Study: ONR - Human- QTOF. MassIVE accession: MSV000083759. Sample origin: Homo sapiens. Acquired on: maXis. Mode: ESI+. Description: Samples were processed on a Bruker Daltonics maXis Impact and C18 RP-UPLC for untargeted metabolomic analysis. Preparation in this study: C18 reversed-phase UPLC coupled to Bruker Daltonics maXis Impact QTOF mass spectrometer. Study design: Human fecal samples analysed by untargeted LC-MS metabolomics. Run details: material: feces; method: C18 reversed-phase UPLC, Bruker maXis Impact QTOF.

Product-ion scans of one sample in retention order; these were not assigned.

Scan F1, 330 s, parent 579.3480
peak;mass/charge;Relative
1;579.350;89
2;577.335;100
3;576.326;11
4;576.291;7
5;563.371;4
6;559.327;5
7;558.307;4
8;521.311;5
9;519.290;6
10;463.264;7
11;461.249;8
12;421.266;4
13;319.147;6
14;303.161;5
15;291.160;6
16;257.162;8
17;245.141;5
18;139.037;4

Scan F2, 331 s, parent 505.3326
peak;mass/charge;Relative
1;505.334;100
2;503.299;23
3;503.265;14
4;489.285;3
5;487.259;3
6;389.189;3
7;387.176;2
8;351.178;4
9;349.157;3
10;305.137;2
11;300.198;2
12;191.067;4
13;189.116;2
14;165.091;2
15;141.089;3
16;133.101;3
17;125.057;4
18;109.101;3

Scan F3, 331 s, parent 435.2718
peak;mass/charge;Relative
1;435.270;100
2;433.258;58
3;433.223;38
4;417.273;3
5;415.240;4
6;381.315;4
7;377.160;3
8;277.102;3
9;227.128;7
10;221.113;3
11;211.094;3
12;159.116;4
13;145.104;4
14;141.070;3
15;139.076;6
16;135.081;3
17;125.095;6
18;95.086;3

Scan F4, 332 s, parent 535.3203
peak;mass/charge;Relative
1;535.324;100
2;533.307;68
3;533.276;53
4;532.316;7
5;517.323;6
6;477.281;6
7;475.268;6
8;393.223;7
9;379.210;8
10;377.195;8
11;351.211;6
12;335.180;8
13;309.165;6
14;191.105;6
15;177.092;6
16;177.051;17
17;145.026;6
18;126.090;6

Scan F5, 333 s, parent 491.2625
peak;mass/charge;Relative
1;491.263;100
2;489.285;26
3;489.244;44
4;473.249;10
5;377.193;8
6;336.184;11
7;335.183;62
8;301.169;8
9;291.156;8
10;283.151;11
11;249.144;8
12;245.136;10
13;227.128;28
14;209.119;9
15;191.108;11
16;181.122;22
17;163.113;8
18;125.095;9

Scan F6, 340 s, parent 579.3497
peak;mass/charge;Relative
1;579.351;100
2;577.334;100
3;576.319;19
4;560.312;5
5;523.217;8
6;519.296;10
7;463.266;12
8;463.192;5
9;461.250;8
10;437.250;8
11;436.236;9
12;393.225;7
13;379.211;5
14;363.214;11
15;249.151;7
16;207.099;6
17;141.090;6
18;140.067;7

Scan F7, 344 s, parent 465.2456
peak;mass/charge;Relative
1;465.247;100
2;463.265;53
3;406.220;5
4;403.204;6
5;351.214;9
6;249.111;11
7;227.136;5
8;195.099;6
9;193.084;5
10;167.068;6
11;163.072;7
12;161.097;8
13;149.058;6
14;147.114;5
15;126.093;5
16;123.039;5
17;121.100;6
18;109.064;8

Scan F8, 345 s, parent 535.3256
peak;mass/charge;Relative
1;535.323;100
2;533.306;94
3;532.288;10
4;517.312;8
5;517.275;8
6;477.275;9
7;419.240;10
8;419.203;7
9;417.228;9
10;393.226;9
11;319.156;10
12;277.144;7
13;227.129;12
14;153.092;6
15;137.094;6
16;129.054;7
17;109.064;6
18;107.085;8

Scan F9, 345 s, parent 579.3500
peak;mass/charge;Relative
1;579.352;88
2;577.338;100
3;576.325;17
4;521.316;9
5;505.277;9
6;463.273;7
7;461.256;6
8;437.255;8
9;391.213;8
10;380.228;6
11;377.229;6
12;377.195;5
13;365.197;6
14;363.214;7
15;293.173;6
16;213.114;9
17;171.100;6
18;165.088;6

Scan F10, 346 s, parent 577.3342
peak;mass/charge;Relative
1;577.339;100
2;575.316;96
3;574.323;9
4;519.297;7
5;475.266;7
6;464.269;8
7;463.264;13
8;461.251;12
9;437.250;7
10;435.237;7
11;419.243;8
12;396.304;7
13;361.196;9
14;335.189;11
15;213.117;7
16;140.070;7
17;127.076;7
18;125.098;13

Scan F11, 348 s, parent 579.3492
peak;mass/charge;Relative
1;579.351;100
2;577.334;94
3;577.245;10
4;576.325;12
5;560.317;6
6;521.307;12
7;520.298;8
8;519.290;9
9;463.267;19
10;461.253;6
11;435.239;8
12;419.242;8
13;409.186;6
14;377.194;6
15;363.215;7
16;321.171;6
17;193.119;5
18;123.043;6

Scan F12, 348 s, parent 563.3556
peak;mass/charge;Relative
1;561.344;100
2;560.326;18
3;543.290;9
4;387.203;13
5;373.191;7
6;371.150;20
7;363.217;9
8;265.142;8
9;227.127;13
10;213.112;40
11;199.098;9
12;177.056;34
13;168.073;7
14;167.070;9
15;157.084;13
16;145.029;8
17;139.075;14
18;111.082;7

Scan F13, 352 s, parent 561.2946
peak;mass/charge;Relative
1;559.323;100
2;559.291;51
3;543.357;16
4;543.292;22
5;503.296;21
6;415.234;38
7;387.201;18
8;383.214;15
9;373.188;24
10;245.136;19
11;228.132;17
12;227.127;92
13;213.111;25
14;189.113;29
15;185.085;21
16;171.103;43
17;163.110;16
18;125.096;35

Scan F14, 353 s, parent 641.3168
peak;mass/charge;Relative
1;641.317;100
2;639.306;89
3;638.396;13
4;451.194;22
5;438.218;8
6;437.216;14
7;413.221;7
8;409.213;9
9;395.173;6
10;327.145;7
11;253.107;7
12;233.150;7
13;227.129;11
14;225.069;8
15;211.096;13
16;171.103;6
17;167.074;6
18;125.096;8

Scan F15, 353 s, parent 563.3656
peak;mass/charge;Relative
1;563.361;100
2;561.341;54
3;560.322;4
4;505.320;4
5;447.272;9
6;415.233;10
7;373.188;7
8;371.150;6
9;337.160;4
10;273.159;4
11;228.130;7
12;227.129;34
13;189.108;4
14;171.103;11
15;165.087;4
16;153.093;5
17;129.055;4
18;125.097;14

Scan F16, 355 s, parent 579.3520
peak;mass/charge;Relative
1;579.350;76
2;577.342;100
3;577.258;10
4;576.321;22
5;521.310;8
6;519.293;11
7;505.269;9
8;463.269;20
9;461.255;12
10;437.250;14
11;421.255;9
12;379.214;10
13;367.179;8
14;363.217;16
15;335.183;8
16;227.128;9
17;223.129;8
18;125.097;10

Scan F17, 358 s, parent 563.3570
peak;mass/charge;Relative
1;563.358;100
2;561.338;61
3;560.328;7
4;505.317;7
5;503.303;5
6;465.270;4
7;463.226;3
8;447.269;8
9;421.265;7
10;405.255;4
11;403.215;4
12;363.216;5
13;351.175;4
14;228.128;5
15;227.130;4
16;223.135;4
17;171.105;6
18;165.088;4

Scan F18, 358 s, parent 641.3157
peak;mass/charge;Relative
1;641.315;100
2;639.303;44
3;638.388;5
4;595.311;9
5;579.314;6
6;455.231;8
7;454.211;5
8;453.213;13
9;438.228;4
10;437.220;5
11;425.215;5
12;423.199;5
13;421.221;5
14;409.223;5
15;227.125;15
16;211.096;6
17;159.081;5
18;157.087;4

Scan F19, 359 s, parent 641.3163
peak;mass/charge;Relative
1;641.320;100
2;639.327;35
3;638.403;7
4;638.355;8
5;623.334;5
6;595.317;12
7;579.319;6
8;453.211;8
9;451.225;5
10;423.204;5
11;421.221;5
12;407.215;7
13;265.141;5
14;227.127;13
15;211.094;7
16;193.124;7
17;167.110;6
18;149.101;7

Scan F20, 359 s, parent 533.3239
peak;mass/charge;Relative
1;531.287;100
2;530.315;19
3;530.280;20
4;463.232;19
5;393.229;38
6;387.240;25
7;335.184;31
8;317.171;20
9;309.166;22
10;251.129;19
11;245.141;21
12;227.126;31
13;184.071;19
14;171.103;44
15;157.085;23
16;133.102;24
17;125.098;44
18;83.088;19

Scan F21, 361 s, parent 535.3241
peak;mass/charge;Relative
1;535.323;75
2;533.311;100
3;532.308;11
4;477.285;6
5;475.264;13
6;419.239;6
7;417.225;9
8;393.226;16
9;379.216;11
10;335.186;13
11;249.145;8
12;227.127;7
13;193.121;6
14;153.091;9
15;133.100;7
16;125.096;12
17;119.086;6
18;109.100;6

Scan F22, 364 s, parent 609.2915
peak;mass/charge;Relative
1;609.291;100
2;607.347;14
3;607.318;14
4;606.391;5
5;606.338;6
6;436.199;4
7;435.200;12
8;423.204;22
9;422.187;5
10;421.186;10
11;251.123;4
12;227.126;6
13;211.094;6
14;209.079;16
15;197.079;3
16;171.104;5
17;125.095;4
18;123.082;5

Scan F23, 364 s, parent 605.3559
peak;mass/charge;Relative
1;603.388;100
2;603.346;82
3;602.349;35
4;445.243;23
5;435.201;21
6;423.198;21
7;421.180;28
8;417.241;18
9;387.239;20
10;251.123;28
11;245.135;27
12;227.129;37
13;211.094;19
14;207.099;21
15;189.124;19
16;171.100;34
17;165.092;23
18;125.096;27

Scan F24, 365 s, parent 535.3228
peak;mass/charge;Relative
1;535.327;100
2;533.392;10
3;533.313;95
4;532.321;7
5;517.322;10
6;515.287;6
7;417.220;7
8;393.224;9
9;391.204;6
10;335.178;6
11;333.165;10
12;309.170;6
13;291.192;5
14;227.129;6
15;193.120;7
16;184.075;6
17;155.105;9
18;125.099;7

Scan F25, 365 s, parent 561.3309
peak;mass/charge;Relative
1;561.339;94
2;559.327;49
3;525.307;33
4;401.217;33
5;387.242;43
6;373.223;43
7;369.231;24
8;355.211;47
9;245.139;27
10;227.129;82
11;213.113;51
12;189.113;49
13;171.102;100
14;157.085;57
15;125.096;72
16;111.082;26
17;97.102;29
18;83.086;21

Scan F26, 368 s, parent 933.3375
peak;mass/charge;Relative
1;933.334;100
2;931.523;5
3;931.463;5
4;931.312;4
5;930.545;4
6;563.229;6
7;212.093;3
8;177.055;7
9;137.060;4

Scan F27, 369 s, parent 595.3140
peak;mass/charge;Relative
1;595.314;100
2;593.420;5
3;593.328;47
4;592.420;5
5;592.349;12
6;592.279;6
7;451.235;4
8;419.204;5
9;409.219;11
10;407.208;20
11;379.214;4
12;351.219;4
13;228.133;5
14;209.081;16
15;179.106;5
16;143.106;5
17;123.078;6
18;123.042;4

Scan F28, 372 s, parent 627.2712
peak;mass/charge;Relative
1;627.269;100
2;625.328;16
3;625.042;9
4;624.035;39
5;471.190;15
6;458.180;9
7;457.177;39
8;454.185;11
9;453.182;43
10;440.170;21
11;439.164;63
12;401.153;11
13;263.080;15
14;245.069;18
15;228.131;14
16;227.129;48
17;227.062;14
18;213.113;29

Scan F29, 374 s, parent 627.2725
peak;mass/charge;Relative
1;627.266;24
2;625.315;56
3;625.035;10
4;624.311;100
5;624.036;65
6;623.306;10
7;457.178;13
8;439.163;12
9;438.219;8
10;437.222;13
11;436.209;11
12;435.195;8
13;245.072;9
14;227.129;24
15;213.113;8
16;209.078;12
17;189.112;13
18;123.081;10

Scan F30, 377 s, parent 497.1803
peak;mass/charge;Relative
1;497.179;100
2;495.291;36
3;494.313;12
4;494.285;9
5;382.093;7
6;381.099;18
7;375.142;8
8;289.141;7
9;277.069;13
10;233.078;31
11;205.121;11
12;165.090;7
13;149.097;7
14;135.080;7
15;133.100;7
16;129.052;11
17;123.044;7
18;95.086;8

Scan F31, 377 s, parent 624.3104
peak;mass/charge;Relative
1;622.032;100
2;558.018;4
3;540.009;10
4;477.992;4
5;475.996;2
6;393.973;2

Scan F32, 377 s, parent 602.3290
peak;mass/charge;Relative
1;600.341;24
2;599.336;100
3;583.316;30
4;424.342;13
5;415.234;13
6;413.221;32
7;397.225;22
8;395.209;14
9;245.139;23
10;228.130;17
11;227.129;73
12;189.114;16
13;171.102;41
14;169.086;13
15;153.089;14
16;151.074;14
17;123.080;21
18;97.102;15

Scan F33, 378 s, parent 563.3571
peak;mass/charge;Relative
1;563.356;100
2;561.342;85
3;560.325;15
4;505.315;11
5;504.302;6
6;447.279;12
7;445.255;6
8;407.246;5
9;391.212;6
10;387.240;5
11;355.210;5
12;251.126;5
13;249.149;5
14;231.121;6
15;171.103;8
16;157.086;8
17;147.077;5
18;97.102;5

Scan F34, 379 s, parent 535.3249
peak;mass/charge;Relative
1;535.323;81
2;533.312;100
3;533.176;6
4;532.310;13
5;435.270;11
6;325.172;7
7;279.156;9
8;262.920;7
9;227.130;13
10;223.097;6
11;191.102;10
12;175.151;6
13;171.100;7
14;163.111;6
15;125.095;10
16;124.075;8
17;123.077;6
18;109.101;8

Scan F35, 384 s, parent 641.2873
peak;mass/charge;Relative
1;641.286;92
2;639.371;8
3;472.194;8
4;471.193;41
5;455.189;6
6;454.187;21
7;453.181;100
8;437.200;7
9;415.164;8
10;397.158;9
11;301.097;10
12;283.087;9
13;263.081;14
14;245.071;15
15;228.131;12
16;227.128;90
17;227.059;10
18;171.100;5

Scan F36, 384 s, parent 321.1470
peak;mass/charge;Relative
1;301.097;8
2;283.085;8
3;263.081;33
4;246.074;10
5;245.070;96
6;231.055;7
7;228.063;11
8;227.059;100
9;209.049;36
10;189.044;12
11;183.033;7
12;171.101;12
13;171.033;15
14;165.022;7
15;153.023;11
16;125.095;16
17;97.102;16
18;83.087;5

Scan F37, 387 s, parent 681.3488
peak;mass/charge;Relative
1;681.350;100
2;679.464;42
3;679.378;12
4;679.338;12
5;678.383;5
6;495.255;2
7;494.245;6
8;493.244;11
9;437.209;5
10;381.130;2
11;267.119;6
12;237.110;3
13;227.128;3
14;211.094;5
15;189.114;2
16;171.104;5
17;125.096;3
18;123.080;3

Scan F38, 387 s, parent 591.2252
peak;mass/charge;Relative
1;589.336;37
2;588.329;7
3;247.132;7
4;247.060;35
5;245.138;8
6;227.131;8
7;205.049;29
8;203.107;24
9;201.093;12
10;189.092;12
11;175.075;34
12;171.098;11
13;165.090;6
14;161.058;6
15;141.087;6
16;137.060;100
17;125.097;18
18;123.043;6

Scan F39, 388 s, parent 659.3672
peak;mass/charge;Relative
1;659.374;22
2;657.365;29
3;656.359;12
4;623.332;11
5;454.253;15
6;453.252;21
7;435.239;10
8;415.239;27
9;397.220;25
10;228.132;15
11;227.128;100
12;209.117;18
13;191.106;8
14;189.109;13
15;171.101;31
16;125.097;25
17;107.085;10
18;97.102;11

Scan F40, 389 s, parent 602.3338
peak;mass/charge;Relative
1;600.348;20
2;599.368;18
3;599.322;13
4;518.289;29
5;500.281;14
6;411.240;11
7;397.222;14
8;311.130;10
9;300.262;20
10;299.259;100
11;227.127;36
12;220.036;14
13;206.102;10
14;189.108;13
15;188.091;45
16;171.102;13
17;152.071;15
18;140.069;14

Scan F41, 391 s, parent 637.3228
peak;mass/charge;Relative
1;637.322;100
2;635.379;32
3;634.385;10
4;463.225;8
5;450.215;4
6;449.216;19
7;437.212;10
8;423.200;4
9;419.245;4
10;393.215;4
11;267.164;4
12;249.149;5
13;239.127;6
14;231.128;4
15;211.091;5
16;193.114;4
17;189.114;4
18;175.147;4

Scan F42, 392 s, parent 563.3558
peak;mass/charge;Relative
1;563.356;82
2;561.341;100
3;560.328;16
4;505.314;12
5;505.268;5
6;503.297;5
7;447.270;19
8;445.256;8
9;437.268;6
10;431.249;5
11;421.257;5
12;357.282;5
13;279.155;5
14;227.129;10
15;193.122;5
16;163.153;5
17;153.090;5
18;125.096;6

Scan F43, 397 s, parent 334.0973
peak;mass/charge;Relative
1;285.066;3
2;267.054;4
3;249.045;3
4;215.024;14
5;197.012;18
6;179.002;21
7;160.991;21
8;150.064;10
9;149.060;100
10;106.038;5
11;105.034;65
12;77.040;3

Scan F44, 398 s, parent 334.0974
peak;mass/charge;Relative
1;267.056;3
2;215.024;13
3;197.012;15
4;180.005;2
5;179.002;22
6;160.991;21
7;150.063;10
8;149.060;100
9;106.036;5
10;105.034;63
11;95.050;2
12;77.039;5

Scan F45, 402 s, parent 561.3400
peak;mass/charge;Relative
1;561.343;100
2;559.333;73
3;558.322;9
4;505.309;13
5;489.282;12
6;447.272;10
7;419.248;15
8;405.216;10
9;403.201;10
10;335.181;11
11;246.139;9
12;245.137;19
13;227.128;29
14;189.112;14
15;171.104;11
16;125.095;16
17;119.087;10
18;109.101;9

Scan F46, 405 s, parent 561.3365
peak;mass/charge;Relative
1;561.339;100
2;559.326;63
3;543.326;13
4;503.315;7
5;465.256;7
6;448.275;8
7;447.272;8
8;419.240;8
9;403.247;8
10;245.138;19
11;228.131;9
12;227.130;41
13;195.100;7
14;171.102;16
15;165.090;9
16;155.108;8
17;125.096;14
18;109.102;8

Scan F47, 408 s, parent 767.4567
peak;mass/charge;Relative
1;767.459;100
2;765.442;32
3;764.427;6
4;764.371;7
5;733.418;4
6;731.403;4
7;580.346;6
8;579.354;8
9;479.252;4
10;437.242;5
11;437.206;6
12;415.237;5
13;397.222;5
14;353.205;4
15;293.218;4
16;263.089;5
17;223.136;4
18;189.118;4

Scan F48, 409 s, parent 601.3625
peak;mass/charge;Relative
1;601.366;20
2;599.363;23
3;599.313;14
4;598.328;11
5;583.351;26
6;415.235;25
7;414.252;12
8;413.253;53
9;397.222;32
10;245.137;13
11;228.135;10
12;227.129;100
13;189.111;15
14;172.104;11
15;171.103;36
16;169.124;9
17;153.092;11
18;125.096;32

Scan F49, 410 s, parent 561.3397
peak;mass/charge;Relative
1;561.344;100
2;559.325;72
3;505.323;9
4;503.298;10
5;445.268;8
6;437.268;7
7;421.254;13
8;405.223;7
9;359.189;8
10;345.202;7
11;307.151;7
12;245.136;8
13;227.127;9
14;189.112;8
15;177.091;7
16;163.074;7
17;125.096;14
18;109.102;8

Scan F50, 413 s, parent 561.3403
peak;mass/charge;Relative
1;561.340;100
2;559.326;77
3;558.354;7
4;558.274;7
5;447.278;6
6;433.259;7
7;405.223;7
8;401.246;7
9;345.205;7
10;277.142;8
11;263.163;9
12;245.140;9
13;227.128;19
14;189.111;7
15;167.068;7
16;125.096;11
17;99.045;7
18;97.101;8

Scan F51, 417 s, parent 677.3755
peak;mass/charge;Relative
1;677.373;100
2;675.422;17
3;675.376;18
4;674.404;8
5;515.320;5
6;451.321;6
7;415.233;4
8;391.243;4
9;351.122;4
10;311.155;3
11;291.158;4
12;249.109;3
13;227.128;4
14;215.059;3
15;189.111;4
16;184.076;4
17;155.106;4
18;125.094;4

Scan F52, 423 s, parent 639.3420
peak;mass/charge;Relative
1;639.338;100
2;637.362;56
3;636.379;11
4;636.341;9
5;465.249;9
6;451.232;15
7;449.255;7
8;437.214;6
9;435.245;4
10;423.196;8
11;343.177;4
12;239.128;5
13;227.129;7
14;223.132;4
15;213.112;4
16;209.112;4
17;193.121;5
18;125.096;8

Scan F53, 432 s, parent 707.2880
peak;mass/charge;Relative
1;705.414;18
2;704.406;8
3;704.372;7
4;691.408;4
5;644.020;4
6;594.304;4
7;465.296;4
8;366.139;24
9;365.138;100
10;283.083;4
11;227.125;4
12;197.132;4
13;164.077;4
14;149.098;4
15;125.064;4

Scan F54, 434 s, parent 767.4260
peak;mass/charge;Relative
1;767.429;100
2;765.439;28
3;764.438;5
4;763.441;3
5;705.429;3
6;580.322;4
7;579.326;10
8;577.310;3
9;526.311;3
10;525.315;6
11;437.217;14
12;392.220;3
13;353.198;12
14;275.192;3
15;265.150;3
16;227.129;4
17;165.092;4
18;125.101;3

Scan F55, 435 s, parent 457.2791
peak;mass/charge;Relative
1;457.279;100
2;455.344;4
3;455.270;5
4;455.198;3
5;454.193;4
6;369.158;5
7;352.222;3
8;333.202;3
9;215.178;3
10;193.119;4
11;172.944;3
12;161.133;3
13;154.931;5
14;147.112;3
15;136.921;7
16;109.103;3

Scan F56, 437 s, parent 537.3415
peak;mass/charge;Relative
1;537.344;100
2;535.324;23
3;535.279;13
4;534.331;6
5;519.335;5
6;365.140;7
7;351.219;4
8;347.223;8
9;335.186;5
10;277.177;4
11;179.106;5
12;125.097;4

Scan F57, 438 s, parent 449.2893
peak;mass/charge;Relative
1;449.292;100
2;447.272;19
3;431.279;5
4;419.184;8
5;402.172;5
6;401.168;9
7;365.147;7
8;333.206;17
9;319.190;7
10;125.095;6
11;109.102;5
12;93.075;5

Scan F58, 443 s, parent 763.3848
peak;mass/charge;Relative
1;761.414;2
2;505.355;4
3;423.240;3
4;422.237;20
5;421.235;100
6;420.187;10
7;419.185;42
8;366.142;5
9;365.138;23
10;321.145;12
11;283.020;5
12;146.982;3

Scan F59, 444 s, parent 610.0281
peak;mass/charge;Relative
1;610.027;100
2;608.354;9
3;608.025;4
4;607.426;3
5;607.379;4
6;595.365;3
7;581.323;2
8;566.667;2
9;495.253;2
10;407.212;3
11;366.143;2
12;365.135;5
13;267.158;2
14;177.111;2
15;166.091;2
16;155.106;2
17;133.086;3
18;89.063;2

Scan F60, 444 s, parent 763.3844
peak;mass/charge;Relative
1;761.430;4
2;727.942;2
3;727.442;5
4;506.359;3
5;505.354;11
6;483.372;3
7;423.245;3
8;422.238;17
9;421.234;100
10;420.189;19
11;419.185;70
12;366.142;5
13;365.137;28
14;322.147;3
15;321.148;7
16;283.021;13
17;203.045;2
18;146.982;5

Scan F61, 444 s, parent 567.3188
peak;mass/charge;Relative
1;567.319;100
2;565.376;16
3;564.659;6
4;564.334;9
5;563.998;9
6;451.234;8
7;423.196;10
8;393.225;16
9;379.210;14
10;365.139;4
11;247.208;4
12;227.130;4
13;211.093;6
14;197.080;5
15;177.114;4
16;157.086;4
17;133.087;8
18;89.059;5

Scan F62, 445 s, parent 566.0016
peak;mass/charge;Relative
1;566.000;100
2;564.328;9
3;563.994;6
4;563.359;10
5;563.322;6
6;451.231;4
7;423.201;4
8;407.208;2
9;393.228;3
10;379.211;4
11;365.139;2
12;247.203;3
13;227.127;2
14;211.094;3
15;197.078;2
16;177.115;3
17;144.077;3
18;133.086;5

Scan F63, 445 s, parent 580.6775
peak;mass/charge;Relative
1;580.675;100
2;579.005;9
3;578.665;7
4;578.362;4
5;578.316;3
6;577.329;4
7;536.653;2
8;451.237;4
9;407.199;2
10;365.137;2
11;247.208;2
12;177.112;2
13;165.091;3
14;161.095;2
15;149.096;2
16;147.079;2
17;133.087;4
18;89.060;4

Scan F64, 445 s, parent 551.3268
peak;mass/charge;Relative
1;551.325;100
2;549.650;8
3;549.326;14
4;548.377;4
5;495.257;2
6;463.250;2
7;451.232;2
8;407.205;5
9;247.205;2
10;193.122;3
11;191.109;2
12;177.114;4
13;165.091;2
14;144.077;2
15;133.086;6
16;124.082;2
17;121.065;2
18;89.062;5

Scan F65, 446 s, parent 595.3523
peak;mass/charge;Relative
1;595.353;100
2;593.679;5
3;593.353;10
4;592.362;4
5;551.662;3
6;551.317;4
7;529.315;2
8;495.259;2
9;451.234;2
10;411.248;2
11;365.139;3
12;196.108;2
13;177.121;2
14;166.093;2
15;165.090;2
16;147.079;2
17;121.067;2
18;89.060;2

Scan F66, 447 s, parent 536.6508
peak;mass/charge;Relative
1;536.649;100
2;534.975;14
3;534.642;10
4;534.352;8
5;533.349;6
6;533.308;4
7;451.235;8
8;407.206;4
9;291.201;3
10;247.207;3
11;243.121;2
12;199.093;4
13;193.124;2
14;177.115;5
15;165.092;3
16;133.085;9
17;121.067;4
18;89.060;5

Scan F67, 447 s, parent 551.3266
peak;mass/charge;Relative
1;551.324;100
2;549.660;4
3;549.330;15
4;548.374;5
5;548.330;4
6;507.290;2
7;463.252;2
8;407.211;4
9;391.213;3
10;315.180;2
11;247.210;3
12;209.077;4
13;193.121;4
14;192.141;3
15;177.113;2
16;133.087;5
17;121.063;2
18;89.061;3

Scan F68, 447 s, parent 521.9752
peak;mass/charge;Relative
1;521.973;100
2;520.306;12
3;519.969;14
4;519.325;14
5;507.285;3
6;451.238;3
7;419.234;3
8;375.204;3
9;363.189;3
10;331.175;4
11;247.203;4
12;233.071;4
13;200.101;3
14;199.096;3
15;193.121;4
16;183.102;3
17;166.092;3
18;155.107;4

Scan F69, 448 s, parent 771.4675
peak;mass/charge;Relative
1;771.467;100
2;769.468;3
3;769.382;1
4;768.968;1
5;768.448;3
6;705.925;2
7;705.423;2
8;641.292;1
9;451.244;1
10;407.210;1
11;291.235;1
12;227.127;3
13;189.112;1
14;177.123;1
15;144.078;2
16;133.087;3
17;121.066;1
18;89.060;2

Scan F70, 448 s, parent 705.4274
peak;mass/charge;Relative
1;705.427;100
2;703.411;1
3;702.922;1
4;702.418;1
5;407.205;1
6;291.233;1
7;247.208;1
8;227.132;1
9;188.104;1
10;177.113;1
11;147.080;1
12;146.094;1
13;144.078;1
14;133.087;3
15;124.080;1
16;89.061;1

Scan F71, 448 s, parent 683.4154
peak;mass/charge;Relative
1;683.414;100
2;681.417;2
3;680.911;1
4;680.404;2
5;640.371;1
6;451.231;1
7;407.210;1
8;291.232;1
9;247.207;2
10;177.112;1
11;165.091;1
12;155.104;1
13;133.086;2
14;121.064;1
15;89.060;1
16;87.045;1

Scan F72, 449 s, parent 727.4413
peak;mass/charge;Relative
1;727.440;100
2;725.428;2
3;724.950;1
4;724.428;2
5;662.399;1
6;661.400;1
7;451.232;1
8;407.205;1
9;291.234;1
10;247.209;1
11;227.131;1
12;177.113;1
13;171.101;1
14;166.092;1
15;144.077;1
16;133.087;2
17;121.065;1
18;89.060;1

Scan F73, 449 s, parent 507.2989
peak;mass/charge;Relative
1;507.301;100
2;505.312;51
3;505.238;6
4;504.302;7
5;463.260;6
6;461.306;6
7;455.265;9
8;453.287;8
9;452.231;6
10;451.272;6
11;421.264;7
12;415.245;8
13;339.292;7
14;175.146;6
15;143.099;7
16;133.086;6
17;123.046;7
18;109.102;6

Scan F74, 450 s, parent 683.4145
peak;mass/charge;Relative
1;683.414;100
2;681.438;3
3;680.915;1
4;680.464;1
5;680.413;2
6;617.379;1
7;451.233;1
8;407.203;1
9;247.208;1
10;227.130;1
11;177.115;2
12;147.081;1
13;133.086;1
14;121.064;1
15;89.060;2
